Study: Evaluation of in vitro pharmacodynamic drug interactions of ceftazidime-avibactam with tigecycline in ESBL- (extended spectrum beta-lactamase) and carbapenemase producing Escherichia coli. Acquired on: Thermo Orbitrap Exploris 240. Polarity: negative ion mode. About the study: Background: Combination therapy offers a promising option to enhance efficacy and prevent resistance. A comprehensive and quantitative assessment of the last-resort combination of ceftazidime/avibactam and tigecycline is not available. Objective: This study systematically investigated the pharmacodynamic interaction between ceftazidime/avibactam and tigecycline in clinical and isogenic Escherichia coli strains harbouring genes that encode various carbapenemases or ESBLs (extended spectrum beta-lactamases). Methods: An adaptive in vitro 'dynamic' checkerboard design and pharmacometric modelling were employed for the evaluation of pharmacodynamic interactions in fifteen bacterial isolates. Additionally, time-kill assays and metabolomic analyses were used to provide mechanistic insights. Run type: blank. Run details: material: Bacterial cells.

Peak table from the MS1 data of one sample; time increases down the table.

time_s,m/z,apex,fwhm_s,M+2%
403,127.0014,1.7e5,118,-
403,61.0205,6.3e4,8,-
404,106.0412,1.3e5,2,-
404,180.8401,3.2e4,4,-
405,132.8680,4.6e5,7,-
406,61.9950,3.0e4,11,-
406,61.0182,1.9e6,4,-
406,155.0019,2.7e5,9,-
406,266.0785,6.2e4,74,-
407,166.0229,4.0e4,10,-
409,165.0195,4.6e5,10,-
409,89.0245,2.7e5,2,-
411,175.8284,3.8e4,6,-
411,251.0594,2.9e4,42,-
411,141.0171,1.8e6,6,-
411,176.8435,5.3e4,47,-
412,119.9471,1.6e5,6,-
413,127.0014,1.9e5,9,-
413,119.0351,5.9e4,303,-
414,73.0295,7.1e5,11,-
415,179.0383,9.1e4,15,-
415,61.9818,3.2e4,17,-
416,61.0205,5.5e4,6,-
416,173.8291,4.4e4,40,-
416,168.8364,1.4e6,4,-
416,146.9661,1.4e6,6,-
416,89.0245,2.7e5,12,-
416,119.9471,1.6e5,4,-
416,356.1721,4.4e4,31,-
417,141.0171,1.8e6,6,-
417,182.9302,4.5e4,18,-
418,132.8680,4.7e5,10,-
418,169.8339,2.7e5,48,-
418,119.9471,1.7e5,32,-
419,83.0252,2.5e5,29,-
419,73.0295,7.3e5,7,-
419,209.9492,2.6e5,69,-
419,119.9471,1.7e5,4,-
419,136.8918,1.3e5,23,-
419,136.8634,1.2e5,26,-
419,329.1528,3.8e4,16,-
419,180.8402,3.0e4,20,-
420,156.9910,5.2e5,11,-
420,172.8323,1.7e5,4,-
420,178.8432,4.5e4,64,-
421,155.0019,2.9e5,82,-
421,165.8375,2.9e5,14,-
421,194.9060,1.5e5,14,-
421,121.9442,6.4e4,55,-
421,257.8193,5.8e4,11,-
421,135.8949,4.8e4,24,-
421,173.0044,4.1e4,13,-
421,178.8405,3.6e4,34,-
421,134.8948,4.1e5,9,-
421,116.9287,7.4e4,22,-
421,255.8222,5.2e4,10,-
421,103.0402,4.9e4,6,-
421,211.9468,4.1e4,58,-
421,215.0329,4.0e4,16,-
422,171.0664,1.1e5,4,-
422,172.9581,6.7e4,60,-
422,236.9530,3.9e4,15,-
422,166.9839,2.8e4,41,-
423,136.8633,1.4e5,3,-
423,210.9317,5.9e4,14,-
423,132.8680,5.0e5,7,-
423,208.9347,1.3e5,18,-
423,241.0306,4.1e4,24,-
423,286.9121,2.8e4,12,-
423,232.9248,2.6e4,31,-
424,171.8340,2.2e5,5,-
424,127.0014,2.0e5,9,-
424,61.0207,6.1e4,7,-
424,65.0146,1.8e5,65,-
424,116.0718,3.9e4,187,-
424,170.8280,3.6e4,7,-
424,250.9817,3.5e4,18,-
425,156.9910,6.8e5,5,-
425,132.8680,5.6e5,3,-
425,136.8633,1.3e5,3,-
426,187.0100,1.4e5,12,-
426,202.9876,8.7e4,14,-
426,142.9754,7.2e4,38,-
426,175.8284,1.0e5,6,-
427,89.0245,3.0e5,4,-
427,73.0296,5.5e5,4,-
428,182.9216,4.1e4,12,-
429,83.0252,2.6e5,12,-
429,179.0383,9.8e4,25,-
429,91.0302,6.6e4,14,-
429,176.8263,5.3e5,7,-
430,146.9661,1.1e6,7,-
430,156.9911,1.0e6,5,-
431,158.9393,1.0e5,44,-
431,214.7833,3.5e4,22,-
431,216.7808,3.4e4,17,-
431,172.8256,3.0e4,6,-
432,132.8680,5.5e5,7,-
432,170.8635,3.8e4,13,-
432,203.8451,3.1e4,18,-
433,171.8344,4.5e5,17,-
433,170.8286,7.0e4,14,-
433,168.8319,4.1e4,11,-
433,138.9878,3.3e4,13,-
433,169.8774,3.0e4,46,-
433,192.8809,2.9e4,19,-
434,146.9661,1.1e6,4,-
434,198.8534,5.8e4,10,-
434,285.0263,3.2e4,7,-
434,203.0232,4.3e5,85,-
434,269.2123,1.4e5,324,-
436,73.0296,4.0e5,12,-
436,174.8324,6.3e4,25,-
436,317.9769,3.3e4,48,-
436,122.0249,2.9e4,11,-
436,146.9661,1.1e6,3,-
436,199.8493,2.4e5,22,-
436,359.0153,8.5e4,17,-
436,220.9961,6.1e4,75,-
437,89.0245,3.6e5,9,-
437,195.8554,7.6e5,22,-
437,234.9759,2.6e5,77,-
437,201.8484,1.6e5,22,-
437,168.8667,2.9e4,27,-
438,197.8524,8.9e5,22,-
438,202.0264,3.7e5,83,-
438,199.8513,1.6e5,22,-
438,242.9666,1.4e5,58,-
438,343.0376,7.6e4,16,-
438,91.0302,6.6e4,19,-
438,176.8295,5.5e4,24,-
438,154.0577,3.4e4,44,-
439,240.9697,2.2e5,58,-
439,283.0287,2.1e5,19,-
439,244.9654,8.3e4,60,-
439,231.9786,5.1e4,59,-
439,194.8778,4.1e4,16,-
439,172.8258,2.9e4,15,-
439,216.9252,3.2e4,21,-
440,314.9802,4.0e4,17,-
440,117.0559,3.5e4,71,-
441,143.9916,5.1e4,22,-
441,236.9770,3.8e4,53,-
441,299.0021,3.5e4,19,-
441,365.0322,3.3e4,17,-
441,218.9222,3.3e4,16,-
441,118.9696,2.9e4,16,-
442,146.9661,1.2e6,8,-
442,170.8295,7.2e4,7,-
442,157.9944,5.5e4,141,-
443,198.8534,6.8e4,12,-
444,89.0245,3.7e5,7,-
444,170.8361,1.8e5,3,-
444,130.0875,5.4e4,72,-
444,172.9580,4.6e4,4,-
444,169.8774,3.2e4,11,-
444,381.0069,2.6e4,9,-
444,73.0295,3.5e5,16,-
444,136.8634,1.8e5,22,-
444,175.8284,1.5e5,19,-
444,158.9892,9.9e4,153,-
446,168.8412,4.6e4,11,-
446,176.8263,6.6e5,18,-
446,190.8594,3.4e5,10,-
446,134.8651,3.1e5,31,-
446,187.8611,2.0e5,9,-
446,192.8564,2.0e5,7,-
446,189.8582,1.2e5,9,-
446,178.8233,7.1e4,28,-
447,163.8405,6.5e5,7,-
447,261.8924,4.6e5,6,-
447,297.8691,2.4e5,6,-
447,167.8346,1.8e5,7,-
447,91.0505,4.8e4,272,-
447,186.8642,4.2e4,6,-
447,199.1341,3.2e4,31,-
447,259.8162,7.0e5,6,-
447,167.8369,3.3e5,9,-
447,219.8454,2.1e5,6,-
447,221.8425,1.6e5,6,-
447,253.8268,1.2e5,6,-
447,265.8865,5.7e4,6,-
447,260.8159,4.6e4,6,-
447,138.8603,3.8e4,42,-
448,123.9022,1.9e5,86,-
448,258.8190,1.4e5,6,-
448,176.9812,1.1e5,21,-
448,245.8948,9.4e4,6,-
448,94.9251,7.3e4,6,-
448,218.8761,6.5e4,4,-
448,191.8565,4.7e4,5,-
448,219.8553,3.6e4,6,-
448,238.9240,2.8e4,4,-
448,177.9032,2.8e4,5,-
449,134.8948,6.5e5,5,-
449,132.8680,6.2e5,12,-
449,153.8687,4.2e5,5,-
449,155.8658,2.8e5,6,-
449,172.8425,2.3e5,4,-
449,174.8396,2.1e5,4,-
449,136.8918,1.7e5,5,-
449,193.8156,1.6e5,5,-
449,61.9873,1.4e5,3,-
449,164.8398,1.4e5,4,-
449,116.9726,9.5e4,35,-
449,179.0382,8.8e4,8,-
449,213.9509,7.9e4,3,-
449,158.8469,7.7e4,6,-
449,212.9438,4.9e4,3,-
449,173.8291,4.6e4,9,-
449,329.1528,4.5e4,4,-
449,96.9698,3.9e4,4,-
449,223.8395,3.2e4,5,-
449,170.9113,2.8e4,6,-
449,218.9992,2.6e4,40,-
449,160.8422,1.2e6,6,99
449,164.8363,4.0e5,6,-
449,210.9464,3.3e5,3,-
449,83.0251,3.3e5,37,-
449,155.9113,2.9e5,3,79
449,169.8340,2.8e5,7,-
449,186.9249,1.7e5,3,-
449,192.9587,1.6e5,7,-
449,206.9746,1.3e5,4,20
449,92.9281,1.2e5,6,-
449,179.9557,8.3e4,5,-
449,135.8949,6.5e4,5,-
449,154.8689,6.2e4,5,-
449,176.8367,6.0e4,4,-
449,159.9055,5.9e4,2,-
449,92.0476,5.2e4,5,-
449,157.8628,5.1e4,6,-
449,166.8351,4.7e4,4,-
449,128.8923,4.5e4,2,-
449,178.9784,4.5e4,11,-
449,234.8508,4.2e4,4,-
449,194.9558,4.0e4,8,-
449,232.8537,3.6e4,6,-
449,110.8991,3.5e4,6,-
449,156.8659,3.5e4,4,-
449,196.8770,3.5e4,4,-
449,221.8523,3.3e4,5,-
449,173.8428,3.2e4,3,-
449,173.1184,2.9e4,9,-
449,171.8888,2.7e4,3,-
449,181.9528,2.7e4,5,-
450,189.8616,2.9e5,5,-
450,201.8021,2.8e5,5,-
450,243.8994,2.3e5,5,-
450,216.8804,1.8e5,5,-
450,191.8587,1.6e5,5,-
450,256.8220,1.4e5,6,-
450,193.8540,7.6e4,5,-
450,87.0088,6.8e4,76,-
450,108.9020,6.7e4,5,-
450,168.9143,5.2e4,5,-
450,152.9367,4.7e4,6,-
450,211.9293,4.4e4,4,-
450,225.9267,4.2e4,6,-
450,220.8730,4.2e4,4,-
450,219.0073,4.1e4,34,-
450,166.8333,3.8e4,6,-
450,300.7489,3.2e4,3,-
450,154.9339,3.0e4,6,-
450,151.8743,2.9e4,3,-
450,174.8272,6.2e5,30,-
450,165.8375,6.0e5,5,-
450,263.8894,2.7e5,6,-
450,367.8928,2.4e5,6,-
450,365.8958,2.2e5,6,-
450,299.8662,2.2e5,6,-
450,301.8633,8.2e4,6,-
450,261.8132,7.6e4,6,-
450,121.0886,7.6e4,642,-
450,369.8898,7.1e4,6,-
450,119.0730,4.3e4,219,-
450,144.8665,3.6e4,9,-
450,356.1718,2.9e4,10,-
450,259.8970,2.7e4,5,-
451,176.8262,6.4e5,4,-
451,175.8284,1.4e5,2,-
451,170.8296,7.8e4,3,-
451,170.8382,7.2e4,8,-
451,168.8410,4.5e4,3,-
451,170.8646,3.7e4,5,-
452,197.8523,7.5e5,3,17
452,195.8553,6.1e5,3,-
452,201.8482,1.4e5,3,-
452,146.9661,1.7e6,2,-
452,208.9347,6.5e4,3,-
454,155.8743,5.6e4,63,-
454,169.8774,3.1e4,31,-
454,299.0021,3.0e4,23,-
454,179.0382,7.7e4,5,-
456,61.0203,5.3e4,4,-
456,91.0302,5.7e4,4,-
457,156.9910,1.2e6,35,-
457,162.9401,1.6e5,16,-
457,236.9714,1.2e5,76,-
457,478.9843,3.2e4,20,-
458,143.9916,9.8e4,13,-
458,204.0001,3.8e4,28,-
459,89.0245,4.3e5,14,-
459,314.9802,4.7e4,26,-
460,232.9755,6.4e4,70,-
460,320.0478,2.6e4,20,-
461,235.9738,5.2e5,73,-
461,218.0065,1.6e5,95,-
461,184.9190,4.3e4,20,-
461,178.8156,2.7e4,19,-
462,129.0559,5.1e4,403,-
463,180.9237,3.0e5,20,-
463,136.8634,7.8e4,11,-
463,196.9944,4.9e4,22,-
464,127.0014,1.9e5,3,-
464,182.9217,1.3e5,20,-
464,89.0245,4.2e5,6,-
464,154.9475,3.0e4,24,-
464,388.0744,2.6e4,18,-
465,346.0272,5.2e4,21,-
465,320.9972,3.0e4,23,-
467,179.0383,8.2e4,11,-
467,204.0265,3.2e4,48,-
468,278.0006,5.5e4,21,-
468,381.0062,3.7e4,24,-
468,403.0007,2.6e4,21,-
469,73.0295,2.8e5,6,-
469,219.9777,5.1e4,30,-
469,128.0355,4.6e4,115,-
469,463.0093,3.5e4,21,-
469,396.9840,3.3e4,24,-
470,374.9928,3.1e4,41,-
471,89.0245,4.7e5,30,-
471,355.9784,2.6e4,20,-
471,305.0232,3.7e4,58,-
472,170.0920,8.5e4,74,-
472,271.2280,3.6e4,83,-
472,135.0760,3.1e4,70,-
473,73.0295,2.8e5,5,-
473,136.8633,9.4e4,9,-
473,365.0322,4.1e4,47,-
474,132.8680,4.7e5,25,-
474,171.8341,9.7e4,3,-
474,173.8313,1.6e5,2,-
474,198.8532,4.0e4,3,-
474,170.8275,3.0e4,6,-
474,381.0089,3.0e4,13,-
474,157.8726,2.8e4,4,-
475,199.8513,1.3e5,9,-
475,127.8975,3.1e4,111,-
475,138.8603,2.9e4,9,-
476,195.8554,5.6e5,11,-
476,200.8504,3.4e4,6,-
476,122.0249,2.9e4,32,-
476,174.8291,1.2e6,7,-
476,197.8523,7.4e5,9,-
476,174.8272,4.1e5,8,-
476,176.8262,4.1e5,7,-
476,136.8634,1.3e5,8,-
476,201.8483,1.2e5,9,-
476,160.8422,1.2e5,4,-
476,162.8393,1.2e5,5,-
476,167.8369,9.2e4,4,-
476,165.8376,7.2e4,4,-
476,169.8339,6.3e4,6,-
476,192.9587,6.3e4,62,-
476,91.0302,6.2e4,22,-
476,187.8611,6.1e4,4,-
476,178.8232,5.7e4,6,-
476,176.9812,5.2e4,36,-
476,192.8565,3.8e4,5,-
476,217.8784,2.8e4,3,-
477,73.0295,2.8e5,4,-
477,134.8651,2.4e5,16,-
477,175.8284,1.0e5,7,-
477,190.8594,6.5e4,6,-
477,163.8405,6.3e4,4,-
477,164.8363,4.8e4,4,-
477,189.8582,3.3e4,4,-
478,132.8680,4.7e5,14,-
478,270.2157,2.9e4,29,-
478,168.8410,2.9e4,8,-
478,199.8493,1.8e5,11,-
478,170.8359,1.1e5,4,-
478,179.0383,8.9e4,16,-
480,61.9870,3.9e4,3,-
483,172.8324,2.0e5,5,-
483,313.9312,3.9e4,63,-
484,381.0094,2.8e4,13,-
484,136.8634,1.1e5,5,-
484,61.0207,5.0e4,2,-
485,171.0662,4.3e4,6,-
486,182.9216,4.1e4,19,-
487,179.0383,8.0e4,5,-
487,180.8402,3.3e4,10,-
488,156.9910,1.0e6,156,-
488,83.0252,2.5e5,8,-
490,75.0088,9.0e4,237,-
490,127.0014,2.5e5,4,-
491,73.0296,2.5e5,4,-
